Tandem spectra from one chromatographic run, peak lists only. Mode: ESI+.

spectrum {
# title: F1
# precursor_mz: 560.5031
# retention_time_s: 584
90.977=15
91.971=5
107.969=6
139.110=5
158.963=11
159.966=7
218.919=12
226.950=40
227.958=5
258.952=5
260.243=6
263.223=5
286.996=6
294.935=6
309.322=5
310.308=15
344.224=6
352.808=5
353.799=9
356.942=5
357.147=7
367.123=9
368.986=6
380.103=6
472.928=7
509.060=7
557.491=8
560.498=100
}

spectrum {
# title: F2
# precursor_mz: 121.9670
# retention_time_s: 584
95.065=8
121.965=100
}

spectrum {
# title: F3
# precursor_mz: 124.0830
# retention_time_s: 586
83.058=100
107.058=48
108.082=64
}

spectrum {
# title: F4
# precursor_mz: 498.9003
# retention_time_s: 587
80.947=13
90.975=27
115.071=5
148.011=5
158.965=51
159.967=12
162.985=6
184.886=20
226.949=100
242.057=5
255.061=5
295.086=5
295.949=5
296.943=6
329.204=5
333.828=6
361.888=5
362.834=7
362.922=5
365.015=6
395.827=4
430.838=6
430.881=6
432.730=6
454.816=8
456.959=5
496.332=10
497.298=7
}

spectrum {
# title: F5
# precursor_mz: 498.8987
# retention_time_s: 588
90.977=23
123.047=4
158.964=41
162.998=5
176.973=6
184.892=16
189.009=5
192.902=4
198.991=7
226.901=7
226.952=100
227.206=5
227.956=5
229.011=8
231.916=5
261.074=6
278.000=4
292.956=6
304.880=4
331.959=5
362.935=8
367.116=6
386.991=4
430.930=6
430.959=6
452.979=6
497.143=4
}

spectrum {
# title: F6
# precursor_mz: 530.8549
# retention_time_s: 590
90.977=34
132.985=6
158.963=36
226.949=100
256.969=4
326.893=6
351.914=4
362.923=17
437.937=6
527.834=7
529.011=4
}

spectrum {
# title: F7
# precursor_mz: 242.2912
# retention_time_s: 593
85.102=46
106.951=16
107.965=100
156.994=24
173.988=25
175.032=15
238.962=35
}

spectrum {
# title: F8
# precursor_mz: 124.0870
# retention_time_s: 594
83.059=3
124.087=100
}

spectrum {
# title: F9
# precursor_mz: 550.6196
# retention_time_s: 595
80.949=13
90.977=24
91.983=17
107.967=26
140.062=12
158.966=12
164.066=14
170.031=18
190.895=12
209.002=12
216.918=21
218.918=20
226.952=28
243.942=13
265.271=12
276.877=15
281.290=12
298.346=100
299.350=20
322.149=14
334.928=16
337.104=22
352.009=12
480.944=14
494.968=14
526.990=12
547.351=22
547.525=17
}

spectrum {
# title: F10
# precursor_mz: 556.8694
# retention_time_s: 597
87.961=22
158.967=78
190.898=17
193.778=25
195.977=16
215.968=18
216.918=72
223.873=18
226.946=38
251.001=36
287.150=26
292.937=18
296.942=18
334.201=27
352.896=100
353.812=18
354.894=45
373.060=20
390.059=17
406.043=18
419.103=20
430.979=20
539.417=19
553.838=21
554.368=38
554.406=31
555.274=28
555.336=25
}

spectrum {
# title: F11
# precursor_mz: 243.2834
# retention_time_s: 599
85.108=35
90.977=100
107.049=31
132.987=18
158.968=34
175.034=39
175.953=21
230.898=25
243.282=60
}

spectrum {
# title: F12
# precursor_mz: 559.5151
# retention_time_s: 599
158.966=15
176.969=8
215.997=7
218.918=30
226.918=7
226.952=49
254.982=7
259.006=9
273.144=9
288.946=12
294.936=17
295.907=7
317.061=10
325.045=7
354.893=13
357.200=9
359.406=8
375.142=11
420.876=9
422.967=11
445.874=7
478.935=10
482.287=8
488.773=9
493.001=11
557.088=8
557.426=9
559.519=100
}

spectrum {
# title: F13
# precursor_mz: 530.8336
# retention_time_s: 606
90.978=13
158.964=37
226.952=100
256.955=5
}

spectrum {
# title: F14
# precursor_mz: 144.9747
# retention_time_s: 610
121.966=100
123.963=6
131.962=11
}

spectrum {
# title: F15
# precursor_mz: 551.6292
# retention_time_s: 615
90.977=11
103.013=3
128.953=3
158.966=7
163.036=3
195.970=3
212.948=4
218.927=5
226.950=8
294.062=3
296.296=3
298.345=27
299.340=4
345.039=3
362.929=3
413.037=5
413.294=3
427.162=3
429.272=4
457.360=3
480.974=4
533.343=3
534.027=4
535.727=3
547.533=3
549.325=3
549.878=5
551.634=100
}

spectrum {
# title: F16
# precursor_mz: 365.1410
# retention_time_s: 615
80.949=6
82.943=5
90.978=40
158.938=7
158.963=67
159.967=8
176.973=6
184.883=6
199.990=6
202.989=6
226.952=100
227.956=24
228.952=6
229.080=6
233.024=5
245.189=8
254.240=10
265.107=5
321.025=5
340.974=5
363.173=5
}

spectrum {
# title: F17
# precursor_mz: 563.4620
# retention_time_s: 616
90.976=17
91.036=9
132.961=13
158.964=32
204.103=10
219.917=7
224.078=8
226.952=100
227.958=12
289.100=9
294.934=23
310.304=10
362.927=42
363.923=9
366.900=9
412.289=9
430.907=33
449.930=7
494.965=10
498.884=7
560.392=25
560.462=13
560.517=78
560.644=10
561.326=62
561.427=8
561.518=22
563.457=47
}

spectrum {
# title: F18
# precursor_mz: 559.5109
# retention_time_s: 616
80.949=6
90.973=10
148.036=7
158.960=14
196.110=6
208.986=6
216.926=6
217.084=8
226.955=40
249.934=7
257.977=6
286.898=6
294.926=7
321.142=6
352.889=10
353.911=6
388.996=8
447.832=7
457.279=6
487.597=11
490.238=7
490.952=7
515.268=6
515.320=12
557.288=10
557.424=7
557.498=20
559.518=100
}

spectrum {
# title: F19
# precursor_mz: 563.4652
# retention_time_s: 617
90.975=22
104.989=7
158.965=58
226.952=100
235.957=7
253.980=9
277.173=8
281.290=9
282.275=11
285.245=7
350.059=6
362.923=44
378.093=9
393.931=8
424.898=7
425.007=6
426.921=7
430.916=25
476.913=8
481.002=8
493.319=7
511.301=7
560.361=7
560.521=53
561.334=34
561.388=8
561.525=16
563.463=24
}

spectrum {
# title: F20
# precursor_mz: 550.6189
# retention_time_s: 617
140.972=2
144.985=1
184.080=2
191.031=2
213.009=3
216.930=1
226.933=2
227.030=1
298.005=1
298.349=15
299.346=1
300.353=2
306.001=2
310.003=1
317.123=2
343.898=2
345.241=1
361.200=1
412.852=1
427.239=1
446.365=2
458.170=2
481.215=1
481.252=1
484.969=1
515.009=1
548.713=2
550.627=100
}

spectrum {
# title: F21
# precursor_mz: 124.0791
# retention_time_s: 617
81.072=41
83.061=100
97.079=25
107.062=25
}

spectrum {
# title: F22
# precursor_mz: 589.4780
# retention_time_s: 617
80.949=13
90.973=9
101.072=7
158.964=10
159.967=8
160.969=8
184.982=8
216.922=20
226.931=8
226.954=28
229.081=7
235.996=8
252.881=13
256.915=9
287.068=8
294.143=8
302.981=8
309.135=8
329.106=7
352.905=11
420.885=11
455.139=7
496.000=7
521.995=10
546.954=8
587.448=18
587.549=100
589.480=39
}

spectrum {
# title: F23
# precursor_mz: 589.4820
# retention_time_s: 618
90.977=10
154.989=5
158.970=5
184.889=5
184.976=5
205.984=5
216.921=21
218.917=7
226.949=13
242.935=6
284.916=6
287.074=4
316.201=7
386.972=6
406.983=7
425.186=5
428.912=6
431.854=7
452.009=5
460.944=4
479.072=6
510.982=7
540.275=6
587.339=5
587.422=4
587.547=100
587.665=5
589.479=60
}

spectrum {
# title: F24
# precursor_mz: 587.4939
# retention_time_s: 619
158.965=29
184.887=15
190.027=19
216.921=24
217.082=27
218.900=15
226.942=21
255.066=20
283.051=13
283.291=15
287.025=16
310.996=14
312.838=15
315.297=13
319.046=17
352.905=35
380.996=16
382.917=13
384.108=29
388.080=16
430.239=25
465.126=14
476.897=17
516.872=14
519.004=18
523.979=15
583.473=15
587.496=100
}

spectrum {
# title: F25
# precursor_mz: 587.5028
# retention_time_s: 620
90.980=25
101.070=45
121.036=18
135.004=14
213.042=13
216.924=37
218.919=17
226.948=28
238.107=14
286.991=14
295.087=13
309.148=18
325.225=16
352.893=16
353.140=13
368.946=25
370.085=13
380.920=13
382.195=18
396.175=14
433.000=14
451.154=22
518.930=22
518.984=22
541.056=13
555.367=13
584.047=19
587.498=100
}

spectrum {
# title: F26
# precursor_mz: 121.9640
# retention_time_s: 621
120.963=5
121.967=100
122.095=21
}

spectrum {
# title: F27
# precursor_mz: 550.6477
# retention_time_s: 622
82.947=17
123.043=24
158.967=38
216.892=14
216.925=15
226.950=26
243.898=24
243.939=15
250.069=17
259.874=15
279.126=17
298.344=100
312.976=15
332.835=22
384.979=17
405.225=14
415.017=19
420.927=16
429.009=18
434.936=15
443.076=15
548.075=15
548.349=15
548.468=24
548.579=19
548.959=15
549.008=17
549.127=23
}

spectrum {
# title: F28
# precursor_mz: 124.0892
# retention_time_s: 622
78.949=1
108.061=1
124.087=100
}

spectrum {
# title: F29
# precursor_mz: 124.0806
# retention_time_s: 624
83.061=100
}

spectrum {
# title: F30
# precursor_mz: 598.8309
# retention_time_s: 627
90.959=4
90.977=24
122.981=7
158.964=18
183.034=7
202.958=5
226.916=4
226.949=100
227.952=8
243.929=5
256.955=5
284.805=5
294.938=16
324.875=5
362.891=4
362.924=14
397.824=4
421.114=4
430.899=8
431.906=7
468.914=7
503.250=6
504.925=4
530.972=5
531.397=4
579.395=4
596.380=8
596.594=5
}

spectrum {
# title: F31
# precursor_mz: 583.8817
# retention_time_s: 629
132.987=24
184.889=43
195.972=43
200.961=28
218.055=38
226.946=98
235.960=44
243.014=24
265.239=26
282.282=72
283.257=26
283.281=32
289.015=30
299.303=31
309.363=29
399.939=39
411.308=27
458.936=26
478.779=32
535.025=30
535.915=31
537.537=100
559.362=30
564.625=43
581.259=31
581.403=41
582.369=51
583.888=32
}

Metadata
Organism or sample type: Homo sapiens
Mass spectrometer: impact
Study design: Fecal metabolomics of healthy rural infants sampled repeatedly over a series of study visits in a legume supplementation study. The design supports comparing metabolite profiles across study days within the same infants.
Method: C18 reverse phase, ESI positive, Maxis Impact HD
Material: feces
Clinical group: healthy
Time: day 2
Extract: ethanol-water (9:1)
Dataset: Malawi Legume Study
